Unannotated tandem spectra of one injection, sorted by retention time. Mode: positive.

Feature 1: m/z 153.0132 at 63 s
mass/charge = 153.013; 151.081; 150.955; 141.021; 133.068; 132.017; 131.018; 124.009; 123.997; 123.011; 118.019; 114.004; 110.020; 109.015; 107.051; 105.071; 101.014; 79.023
I(rel) = 22; 10; 19; 11; 7; 32; 5; 7; 8; 100; 6; 8; 10; 6; 5; 5; 10; 21

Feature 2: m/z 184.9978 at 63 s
mass/charge = 168.965; 155.993; 154.995; 153.996; 150.954; 146.986; 145.989; 144.991; 143.993; 124.992; 123.994; 114.988; 107.054; 105.982; 79.023
I(rel) = 7; 3; 7; 12; 4; 3; 16; 100; 3; 7; 39; 8; 14; 3; 5

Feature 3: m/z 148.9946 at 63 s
mass/charge = 147.009; 139.022; 138.019; 133.996; 133.067; 132.007; 131.011; 130.011; 126.012; 125.015; 124.992; 123.992; 117.005; 116.008; 108.017; 107.050; 105.072; 61.011
I(rel) = 30; 27; 31; 13; 23; 14; 13; 18; 28; 15; 30; 100; 15; 40; 22; 21; 19; 35

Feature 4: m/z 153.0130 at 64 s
mass/charge = 153.013; 150.954; 148.972; 141.020; 139.011; 132.016; 131.017; 124.011; 123.994; 123.010; 118.018; 114.005; 113.965; 110.020; 109.012; 107.048; 101.014; 79.023
I(rel) = 33; 14; 2; 12; 2; 24; 3; 10; 2; 100; 11; 5; 5; 11; 7; 4; 11; 19

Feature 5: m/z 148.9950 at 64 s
mass/charge = 147.010; 139.018; 138.019; 137.023; 135.003; 130.012; 128.025; 127.006; 126.014; 123.994; 121.029; 118.002; 117.005; 116.008; 115.974; 114.989; 88.015; 61.011
I(rel) = 25; 20; 28; 14; 24; 16; 22; 15; 16; 100; 17; 23; 69; 15; 17; 22; 15; 20

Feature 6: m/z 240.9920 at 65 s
mass/charge = 240.993; 198.998; 190.944; 182.982; 181.984; 181.051; 180.987; 179.956; 178.963; 165.049; 164.975; 164.951; 163.976; 162.977; 159.068; 109.103; 84.960
I(rel) = 5; 13; 3; 2; 3; 6; 46; 3; 5; 3; 4; 2; 3; 100; 4; 3; 14

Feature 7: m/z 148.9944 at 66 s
mass/charge = 147.013; 138.017; 134.926; 133.070; 132.002; 125.012; 125.005; 124.994; 123.993; 122.022; 118.006; 117.978; 117.008; 116.007; 108.019; 107.051; 79.021; 74.988
I(rel) = 39; 25; 14; 15; 15; 19; 27; 25; 100; 20; 43; 21; 24; 38; 14; 45; 37; 14

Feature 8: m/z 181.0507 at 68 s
mass/charge = 181.051; 163.044; 153.016; 144.991; 143.994; 141.962; 141.010; 140.013; 123.994; 123.018; 122.997; 103.002; 102.007; 101.005
I(rel) = 6; 3; 4; 5; 11; 4; 3; 9; 3; 2; 4; 10; 7; 100

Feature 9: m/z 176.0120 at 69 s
mass/charge = 148.007; 147.008; 146.010; 139.002; 138.002; 137.004; 126.011; 125.013; 118.003; 117.005; 116.007; 107.002; 101.004; 97.996
I(rel) = 2; 20; 94; 2; 3; 28; 6; 45; 3; 12; 100; 20; 2; 8

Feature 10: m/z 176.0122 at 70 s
mass/charge = 148.006; 147.008; 146.010; 138.002; 137.004; 126.011; 125.013; 118.003; 117.005; 116.007; 108.000; 107.002; 97.996; 95.010
I(rel) = 3; 7; 41; 2; 13; 5; 40; 3; 11; 100; 2; 17; 8; 2

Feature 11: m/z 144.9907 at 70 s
mass/charge = 144.991; 135.931; 134.922; 133.001; 125.014; 124.991; 123.994; 122.995; 117.006; 116.909; 116.007; 115.987; 114.987; 107.002; 105.983; 86.001; 79.023; 62.026
I(rel) = 6; 4; 38; 5; 30; 5; 100; 7; 4; 5; 68; 4; 7; 10; 8; 4; 4; 4

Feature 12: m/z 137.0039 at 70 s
mass/charge = 130.012; 126.011; 125.012; 123.989; 118.018; 117.999; 117.004; 116.007; 109.012; 108.017; 108.004; 107.002; 97.996; 95.012; 86.006; 79.023
I(rel) = 2; 7; 52; 3; 12; 6; 11; 100; 12; 4; 4; 14; 3; 4; 3; 15

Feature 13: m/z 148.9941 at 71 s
mass/charge = 138.021; 133.997; 133.066; 130.970; 126.024; 125.010; 124.993; 123.992; 118.001; 117.002; 116.970; 116.003; 114.987; 114.947; 108.001; 105.072; 105.034; 61.015
I(rel) = 17; 15; 13; 27; 21; 11; 13; 100; 16; 24; 25; 29; 38; 11; 15; 19; 19; 16

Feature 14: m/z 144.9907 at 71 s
mass/charge = 144.989; 134.922; 125.013; 124.992; 123.994; 122.994; 117.916; 116.915; 116.007; 115.985; 114.987; 107.001; 105.981; 97.998; 89.943; 84.959; 79.023; 62.019
I(rel) = 7; 50; 20; 9; 100; 16; 5; 5; 52; 6; 26; 10; 5; 8; 3; 7; 13; 12

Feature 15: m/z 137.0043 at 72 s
mass/charge = 130.008; 129.009; 126.011; 125.013; 118.015; 117.007; 116.007; 109.014; 108.997; 107.001; 97.999; 95.011; 81.045; 79.023
I(rel) = 3; 3; 3; 39; 10; 5; 100; 8; 3; 9; 3; 6; 2; 18

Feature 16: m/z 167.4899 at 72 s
mass/charge = 154.997; 153.999; 150.955; 146.010; 145.990; 144.989; 144.968; 139.020; 138.020; 134.959; 134.920; 129.014; 124.992; 123.994; 114.989; 108.019; 105.981; 79.024
I(rel) = 21; 14; 21; 8; 43; 100; 8; 27; 99; 10; 12; 22; 23; 85; 21; 25; 7; 14

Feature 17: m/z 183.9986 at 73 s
mass/charge = 168.965; 155.994; 154.996; 153.997; 150.955; 145.988; 144.991; 143.992; 141.961; 124.992; 123.994; 122.995; 114.988; 107.055; 79.024
I(rel) = 7; 2; 9; 11; 4; 21; 100; 10; 4; 7; 37; 2; 9; 3; 3

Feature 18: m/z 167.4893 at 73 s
mass/charge = 154.996; 153.995; 150.953; 145.990; 144.990; 139.020; 138.020; 137.016; 134.959; 134.921; 129.014; 125.012; 124.992; 123.993; 114.989; 108.018; 84.960; 78.014
I(rel) = 10; 17; 17; 42; 100; 22; 75; 9; 18; 11; 18; 8; 16; 92; 8; 15; 14; 11

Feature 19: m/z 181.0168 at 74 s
mass/charge = 163.043; 162.976; 159.973; 153.016; 144.991; 143.993; 141.961; 141.010; 140.014; 123.996; 122.995; 103.001; 102.008; 101.005
I(rel) = 4; 3; 3; 4; 5; 11; 7; 4; 8; 2; 3; 14; 10; 100

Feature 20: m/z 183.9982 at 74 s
mass/charge = 168.962; 159.968; 155.990; 154.994; 153.993; 150.951; 146.985; 145.987; 144.988; 143.992; 141.959; 134.918; 124.990; 123.991; 122.995; 114.985; 107.053; 79.022
I(rel) = 7; 2; 3; 9; 12; 4; 2; 17; 100; 5; 6; 2; 4; 40; 4; 8; 4; 2

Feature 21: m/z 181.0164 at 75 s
mass/charge = 163.038; 162.973; 159.969; 144.988; 143.990; 141.959; 140.011; 122.994; 102.998; 102.006; 101.003
I(rel) = 4; 2; 4; 5; 9; 7; 10; 3; 12; 10; 100

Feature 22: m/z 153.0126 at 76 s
mass/charge = 153.010; 151.076; 150.950; 141.017; 133.064; 133.011; 132.012; 131.016; 124.008; 123.009; 118.018; 114.003; 113.963; 111.043; 110.019; 101.013; 93.033; 79.021
I(rel) = 32; 11; 10; 15; 6; 4; 24; 7; 13; 100; 8; 4; 5; 7; 7; 9; 12; 23

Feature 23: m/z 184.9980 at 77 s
mass/charge = 168.989; 168.961; 155.991; 154.993; 153.994; 150.952; 146.983; 145.987; 144.988; 143.991; 124.990; 123.992; 114.986; 107.052; 105.981; 79.021
I(rel) = 2; 7; 3; 8; 14; 4; 3; 16; 100; 3; 5; 41; 7; 2; 3; 4

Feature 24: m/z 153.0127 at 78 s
mass/charge = 153.009; 151.074; 150.950; 141.018; 133.061; 133.015; 132.014; 131.013; 124.007; 123.007; 118.017; 114.002; 113.967; 110.019; 109.064; 109.011; 101.013; 79.022
I(rel) = 24; 10; 15; 8; 8; 5; 49; 7; 17; 100; 9; 8; 5; 17; 4; 9; 10; 13

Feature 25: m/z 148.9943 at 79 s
mass/charge = 147.006; 139.018; 133.064; 132.002; 130.008; 128.960; 126.009; 124.988; 123.991; 118.001; 117.004; 116.005; 107.070; 107.048; 105.072; 89.941; 78.016; 61.010
I(rel) = 25; 12; 42; 27; 21; 13; 26; 12; 100; 16; 27; 20; 10; 19; 21; 12; 14; 14

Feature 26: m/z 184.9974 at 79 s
mass/charge = 168.962; 155.992; 154.993; 153.993; 150.952; 145.986; 144.988; 143.990; 124.991; 123.992; 114.986; 105.980; 79.023
I(rel) = 6; 3; 9; 11; 3; 16; 100; 2; 5; 34; 6; 3; 4

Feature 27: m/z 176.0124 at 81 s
mass/charge = 147.005; 146.007; 137.002; 126.008; 125.011; 118.001; 117.003; 116.005; 107.997; 107.000; 97.994; 95.008
I(rel) = 7; 49; 15; 7; 42; 3; 11; 100; 2; 23; 8; 3

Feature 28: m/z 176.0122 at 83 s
mass/charge = 147.006; 146.007; 139.000; 138.000; 137.001; 126.010; 125.011; 118.002; 117.003; 116.005; 107.999; 107.000; 101.003; 97.995; 95.009; 86.005
I(rel) = 8; 49; 2; 3; 15; 5; 42; 5; 14; 100; 3; 23; 2; 7; 4; 2

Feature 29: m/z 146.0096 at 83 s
mass/charge = 146.006; 137.003; 136.917; 134.922; 125.010; 124.991; 123.991; 122.999; 122.022; 117.003; 116.005; 114.986; 106.999; 105.981; 99.044; 95.006; 79.021; 62.019
I(rel) = 16; 6; 2; 11; 26; 12; 100; 3; 3; 5; 62; 22; 6; 6; 2; 3; 8; 3

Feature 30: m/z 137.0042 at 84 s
mass/charge = 126.011; 125.011; 123.990; 118.017; 117.004; 116.005; 115.978; 109.014; 106.999; 97.994; 95.012; 79.022
I(rel) = 3; 51; 5; 14; 6; 100; 4; 5; 17; 5; 3; 21

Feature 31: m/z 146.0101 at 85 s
mass/charge = 146.006; 137.002; 134.920; 133.998; 132.999; 130.011; 128.951; 125.010; 124.992; 123.992; 117.002; 116.005; 114.985; 106.999; 105.980; 104.011; 97.995; 79.023
I(rel) = 17; 5; 11; 4; 3; 2; 3; 19; 13; 100; 8; 45; 21; 9; 2; 2; 2; 6

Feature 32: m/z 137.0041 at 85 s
mass/charge = 137.004; 125.010; 120.000; 118.012; 117.004; 116.005; 115.984; 114.987; 109.012; 107.000; 98.000; 95.008; 79.021
I(rel) = 6; 40; 3; 6; 9; 100; 4; 3; 7; 16; 3; 7; 19

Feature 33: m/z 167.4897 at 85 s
mass/charge = 154.994; 150.950; 148.991; 145.986; 144.987; 139.018; 138.017; 134.956; 134.919; 129.012; 125.007; 124.989; 123.991; 114.987; 108.015; 105.981; 84.959; 78.012
I(rel) = 8; 11; 8; 42; 100; 25; 86; 8; 7; 9; 7; 17; 72; 7; 19; 13; 13; 7

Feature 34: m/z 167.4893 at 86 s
mass/charge = 153.994; 150.951; 148.992; 145.987; 144.990; 139.017; 138.017; 134.957; 129.013; 125.990; 124.987; 123.992; 123.001; 114.986; 108.016; 105.979; 79.022; 78.013
I(rel) = 25; 18; 12; 54; 100; 20; 74; 15; 15; 11; 9; 72; 12; 10; 26; 9; 10; 14

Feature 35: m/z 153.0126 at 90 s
mass/charge = 153.011; 150.954; 141.015; 132.013; 131.016; 130.995; 124.003; 123.999; 123.008; 118.019; 113.962; 111.013; 110.023; 109.067; 101.014; 81.033; 79.021; 61.009
I(rel) = 40; 10; 16; 39; 9; 4; 11; 13; 100; 9; 5; 5; 9; 3; 8; 3; 17; 4

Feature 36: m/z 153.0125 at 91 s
mass/charge = 153.011; 151.029; 150.974; 150.951; 143.012; 141.017; 132.014; 124.009; 123.009; 119.008; 118.016; 113.963; 110.018; 109.010; 104.991; 101.015; 92.010; 79.022
I(rel) = 18; 7; 6; 7; 3; 9; 27; 8; 100; 4; 13; 5; 19; 5; 3; 10; 4; 15

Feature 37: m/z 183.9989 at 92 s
mass/charge = 168.961; 166.998; 165.018; 159.968; 154.993; 153.993; 150.951; 146.983; 145.987; 144.988; 143.990; 141.957; 124.991; 123.992; 122.994; 114.986; 113.965; 79.021
I(rel) = 7; 3; 3; 5; 9; 12; 3; 4; 17; 100; 7; 15; 5; 42; 3; 8; 3; 4

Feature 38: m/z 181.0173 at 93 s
mass/charge = 165.020; 163.039; 162.972; 159.969; 144.988; 143.990; 141.959; 141.003; 140.012; 122.993; 102.999; 102.005; 101.003; 84.961
I(rel) = 3; 5; 3; 4; 3; 5; 14; 3; 3; 2; 9; 10; 100; 2

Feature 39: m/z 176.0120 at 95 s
mass/charge = 158.002; 147.005; 146.007; 137.998; 137.002; 126.008; 125.010; 118.000; 117.004; 116.005; 106.999; 101.002; 97.994; 95.010
I(rel) = 2; 6; 45; 3; 14; 5; 43; 3; 11; 100; 18; 2; 7; 2

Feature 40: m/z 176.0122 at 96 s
mass/charge = 147.005; 146.007; 137.999; 137.002; 126.010; 125.011; 118.001; 117.003; 116.005; 107.998; 107.000; 101.003; 97.994; 95.009
I(rel) = 9; 49; 2; 15; 6; 47; 4; 12; 100; 3; 21; 3; 9; 3

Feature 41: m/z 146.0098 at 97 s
mass/charge = 146.008; 137.002; 134.920; 130.005; 125.011; 124.989; 123.991; 122.992; 117.004; 116.005; 114.986; 106.998; 105.981; 97.995; 84.958; 79.022; 78.995; 62.019
I(rel) = 21; 12; 15; 3; 27; 9; 100; 8; 5; 57; 15; 5; 6; 3; 4; 5; 3; 3

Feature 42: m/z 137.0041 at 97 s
mass/charge = 135.045; 134.923; 126.010; 125.010; 123.995; 118.017; 117.008; 116.005; 109.010; 107.000; 97.997; 95.011; 79.022
I(rel) = 2; 2; 3; 45; 4; 9; 4; 100; 6; 20; 3; 7; 29

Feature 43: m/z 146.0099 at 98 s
mass/charge = 146.006; 137.001; 136.003; 134.920; 132.995; 130.006; 127.013; 125.012; 124.990; 123.993; 117.004; 116.912; 116.005; 114.988; 107.000; 99.045; 84.959; 79.021
I(rel) = 20; 6; 4; 13; 5; 4; 5; 29; 12; 100; 9; 3; 60; 17; 6; 3; 3; 6

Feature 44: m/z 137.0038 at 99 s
mass/charge = 135.102; 129.005; 126.007; 125.011; 124.013; 123.990; 118.016; 118.000; 117.004; 116.005; 107.000; 97.994; 95.010; 79.022
I(rel) = 2; 3; 3; 51; 2; 2; 5; 4; 6; 100; 16; 5; 5; 25

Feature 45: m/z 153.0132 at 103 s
mass/charge = 153.009; 150.950; 141.017; 135.111; 133.014; 132.015; 131.976; 131.018; 124.008; 123.993; 123.007; 120.027; 118.013; 113.962; 110.018; 101.015; 93.037; 79.021
I(rel) = 33; 5; 12; 7; 5; 33; 6; 7; 14; 12; 100; 5; 5; 11; 8; 6; 6; 30

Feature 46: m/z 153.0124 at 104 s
mass/charge = 153.009; 150.953; 148.951; 141.983; 141.015; 140.001; 139.001; 135.101; 132.013; 125.005; 124.004; 123.008; 114.900; 111.015; 110.018; 109.026; 101.012; 79.022
I(rel) = 14; 6; 4; 4; 12; 4; 4; 7; 40; 4; 9; 100; 3; 4; 9; 7; 8; 9

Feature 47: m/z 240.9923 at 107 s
mass/charge = 240.988; 223.109; 198.997; 194.993; 182.981; 181.987; 180.984; 178.964; 164.973; 163.976; 163.072; 162.973; 152.981; 133.084; 102.971; 84.960
I(rel) = 6; 3; 20; 2; 8; 5; 63; 4; 4; 3; 3; 100; 2; 4; 3; 18

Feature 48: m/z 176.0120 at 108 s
mass/charge = 148.004; 147.005; 146.007; 138.000; 137.002; 126.009; 125.010; 119.048; 118.001; 117.003; 116.005; 106.999; 101.002; 97.994; 95.011
I(rel) = 3; 9; 53; 3; 16; 6; 46; 2; 3; 11; 100; 18; 2; 5; 3

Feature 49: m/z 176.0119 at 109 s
mass/charge = 158.003; 147.006; 146.007; 137.000; 126.008; 125.011; 118.002; 117.002; 116.005; 107.000; 101.003; 97.994; 95.008
I(rel) = 3; 9; 49; 14; 6; 37; 5; 11; 100; 20; 2; 9; 4

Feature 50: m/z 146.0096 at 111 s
mass/charge = 146.008; 136.999; 134.919; 130.009; 126.012; 125.010; 124.989; 123.991; 122.993; 122.019; 116.004; 114.986; 107.000; 105.979; 104.013; 99.043; 97.997; 79.020
I(rel) = 12; 6; 10; 5; 3; 16; 8; 100; 5; 7; 58; 23; 9; 5; 5; 4; 5; 5

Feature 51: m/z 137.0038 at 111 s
mass/charge = 127.006; 126.009; 125.010; 123.990; 118.017; 118.001; 117.005; 116.005; 115.971; 109.011; 108.992; 108.013; 107.000; 104.012; 97.994; 95.012; 91.055; 79.021
I(rel) = 3; 3; 43; 3; 6; 5; 8; 100; 3; 3; 2; 2; 18; 2; 6; 7; 2; 31

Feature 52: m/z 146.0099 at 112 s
mass/charge = 137.001; 134.921; 132.992; 126.009; 125.011; 124.991; 123.991; 122.992; 122.019; 117.006; 116.911; 116.006; 114.986; 106.999; 105.979; 95.012; 84.959; 62.024
I(rel) = 7; 18; 4; 6; 21; 14; 100; 6; 5; 7; 4; 36; 17; 12; 7; 7; 5; 4

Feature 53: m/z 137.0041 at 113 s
mass/charge = 129.005; 126.006; 125.011; 123.991; 120.001; 118.015; 117.004; 116.005; 109.018; 108.988; 107.000; 97.992; 95.013; 86.005; 79.022
I(rel) = 3; 5; 47; 6; 3; 7; 6; 100; 2; 2; 14; 4; 4; 4; 46

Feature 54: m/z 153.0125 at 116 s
mass/charge = 153.012; 150.955; 141.015; 132.013; 131.008; 130.030; 124.010; 123.008; 118.015; 118.000; 114.003; 113.961; 111.021; 110.015; 109.012; 101.016; 93.007; 79.021
I(rel) = 15; 12; 15; 60; 14; 8; 12; 100; 11; 8; 14; 15; 9; 16; 7; 19; 7; 22

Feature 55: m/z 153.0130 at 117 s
mass/charge = 153.011; 151.113; 150.951; 141.017; 138.999; 137.060; 132.014; 131.016; 129.028; 123.009; 110.020; 109.100; 106.992; 101.013; 97.028; 93.032; 79.065; 79.021
I(rel) = 83; 8; 25; 11; 10; 9; 57; 12; 8; 100; 38; 7; 11; 14; 14; 8; 8; 53

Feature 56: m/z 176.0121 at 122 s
mass/charge = 158.964; 158.003; 148.003; 147.005; 146.007; 139.000; 138.000; 137.001; 126.009; 125.010; 118.000; 117.003; 116.005; 106.999; 101.003; 97.994
I(rel) = 2; 7; 3; 15; 100; 2; 4; 32; 4; 41; 3; 10; 95; 16; 4; 6

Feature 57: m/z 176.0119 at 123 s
mass/charge = 158.004; 147.005; 146.007; 138.000; 137.001; 128.953; 126.009; 125.011; 119.049; 117.003; 116.005; 107.000; 101.004; 97.994
I(rel) = 5; 13; 96; 4; 29; 2; 6; 50; 4; 12; 100; 18; 7; 5

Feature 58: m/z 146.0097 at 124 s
mass/charge = 146.006; 137.002; 134.920; 130.005; 127.003; 125.012; 124.991; 123.992; 122.991; 117.005; 116.006; 115.988; 114.986; 105.981; 104.010; 99.044; 79.021; 78.014
I(rel) = 25; 9; 11; 10; 5; 16; 18; 100; 8; 6; 53; 7; 16; 5; 5; 7; 18; 5

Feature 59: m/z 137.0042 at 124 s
mass/charge = 135.043; 125.010; 123.993; 118.016; 116.005; 109.010; 108.018; 107.000; 97.994; 95.012; 79.022
I(rel) = 3; 38; 3; 3; 100; 3; 3; 12; 4; 8; 24

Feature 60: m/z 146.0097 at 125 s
mass/charge = 146.006; 137.002; 134.919; 130.008; 125.010; 124.992; 123.992; 122.998; 122.021; 117.004; 116.005; 115.982; 114.986; 106.997; 105.980; 99.046; 84.962; 79.021
I(rel) = 19; 9; 10; 10; 30; 16; 100; 10; 11; 7; 65; 5; 17; 7; 7; 4; 6; 13

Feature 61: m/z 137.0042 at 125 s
mass/charge = 128.014; 126.009; 125.989; 125.010; 123.993; 120.043; 118.020; 118.002; 117.001; 116.005; 108.988; 108.005; 106.999; 97.992; 95.012; 91.054; 86.001; 79.021
I(rel) = 2; 4; 3; 43; 5; 5; 2; 4; 6; 100; 2; 4; 16; 7; 6; 4; 3; 29

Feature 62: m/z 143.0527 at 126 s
mass/charge = 134.920; 123.991; 122.990; 118.965; 118.025; 116.006; 114.985; 109.019; 102.012; 101.005; 99.042; 97.966; 97.030; 97.004; 84.962; 81.018; 78.015; 72.939
I(rel) = 14; 100; 7; 7; 14; 8; 15; 15; 7; 20; 11; 15; 7; 7; 28; 7; 8; 10

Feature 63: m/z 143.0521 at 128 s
mass/charge = 143.051; 141.018; 140.952; 123.992; 122.998; 122.017; 119.016; 118.961; 116.968; 116.009; 115.979; 114.987; 113.964; 105.984; 101.006; 97.969; 84.959; 80.953
I(rel) = 19; 7; 7; 100; 15; 12; 6; 6; 7; 6; 6; 21; 6; 8; 21; 11; 13; 7

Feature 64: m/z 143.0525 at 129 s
mass/charge = 143.056; 141.093; 134.921; 125.025; 123.990; 122.018; 118.962; 118.024; 114.984; 113.967; 110.016; 109.018; 101.002; 99.044; 97.970; 84.962; 81.018; 79.022
I(rel) = 21; 10; 12; 10; 100; 15; 12; 23; 15; 15; 10; 20; 18; 14; 12; 24; 12; 13

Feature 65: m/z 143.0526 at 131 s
mass/charge = 134.917; 127.037; 125.099; 123.992; 119.998; 118.941; 118.026; 116.913; 109.024; 105.982; 101.003; 99.044; 98.010; 97.970; 84.958; 81.017; 79.020; 62.020
I(rel) = 13; 9; 16; 100; 13; 9; 31; 14; 32; 11; 45; 17; 9; 9; 32; 14; 26; 11

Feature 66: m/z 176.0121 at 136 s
mass/charge = 158.002; 153.024; 147.005; 146.007; 138.001; 137.002; 126.009; 125.011; 119.048; 117.004; 116.005; 106.999; 101.004; 97.994
I(rel) = 4; 2; 13; 97; 6; 34; 5; 41; 5; 13; 100; 13; 5; 5

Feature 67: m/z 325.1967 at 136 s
mass/charge = 308.183; 307.181; 303.000; 285.278; 284.989; 248.930; 246.931; 188.924; 186.927; 170.915; 168.917; 160.116; 152.109; 150.954; 148.115; 136.110; 135.102; 134.099
I(rel) = 20; 100; 4; 4; 4; 10; 28; 7; 19; 6; 21; 10; 26; 4; 4; 15; 8; 5

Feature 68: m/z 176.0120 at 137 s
mass/charge = 158.960; 158.003; 153.022; 148.004; 147.006; 146.007; 138.997; 138.003; 137.002; 126.008; 125.011; 119.050; 118.002; 117.003; 116.005; 106.998; 101.001; 97.994
I(rel) = 3; 6; 2; 6; 14; 100; 2; 4; 29; 2; 50; 6; 3; 12; 92; 18; 5; 5

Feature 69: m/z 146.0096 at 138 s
mass/charge = 146.006; 134.978; 134.920; 130.008; 128.949; 125.010; 124.991; 123.992; 122.038; 116.004; 115.983; 114.984; 107.050; 107.002; 104.008; 99.047; 95.011; 84.959
I(rel) = 17; 9; 17; 9; 5; 13; 10; 100; 4; 66; 7; 15; 7; 14; 9; 5; 7; 6

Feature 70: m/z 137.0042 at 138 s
mass/charge = 129.006; 125.011; 123.991; 123.019; 118.008; 117.003; 116.005; 115.971; 108.998; 108.017; 107.049; 106.999; 97.992; 95.016; 79.021
I(rel) = 4; 57; 3; 5; 2; 5; 100; 2; 3; 2; 7; 18; 7; 3; 30

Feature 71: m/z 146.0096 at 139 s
mass/charge = 146.007; 137.004; 134.918; 132.997; 130.005; 126.006; 125.007; 124.990; 123.991; 123.018; 122.022; 116.005; 114.988; 107.000; 105.979; 104.008; 84.960; 62.020
I(rel) = 17; 9; 9; 15; 7; 8; 27; 15; 100; 6; 15; 49; 20; 20; 11; 10; 22; 8

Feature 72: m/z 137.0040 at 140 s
mass/charge = 135.050; 129.007; 125.010; 123.991; 123.021; 118.005; 117.005; 116.005; 114.971; 109.019; 108.056; 107.051; 106.999; 105.014; 97.994; 95.016; 93.069; 79.023
I(rel) = 5; 5; 43; 8; 2; 5; 4; 100; 2; 5; 2; 5; 15; 2; 7; 3; 3; 18

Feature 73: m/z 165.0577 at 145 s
mass/charge = 165.056; 163.039; 154.992; 153.992; 147.080; 145.986; 144.989; 143.996; 139.978; 137.060; 134.918; 124.050; 123.992; 123.045; 122.992; 114.987; 84.960; 78.016
I(rel) = 18; 8; 7; 12; 9; 25; 79; 9; 10; 12; 8; 8; 42; 100; 8; 11; 39; 7

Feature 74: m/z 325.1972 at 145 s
mass/charge = 308.184; 307.181; 172.074; 160.112; 160.077; 153.111; 152.107; 149.120; 148.112; 136.112; 135.104; 134.096
I(rel) = 22; 100; 3; 11; 3; 3; 23; 6; 8; 13; 12; 8

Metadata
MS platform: Maxis II HD Bruker q-TOF
Preparation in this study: Natural product library plate 15 injected at 5 or 10 uL; Bruker Maxis II HD q-TOF, data-dependent MS/MS with varied filtering windows.
Material: NIH natural products library plate 15
Method: filtering window 4 Da
Data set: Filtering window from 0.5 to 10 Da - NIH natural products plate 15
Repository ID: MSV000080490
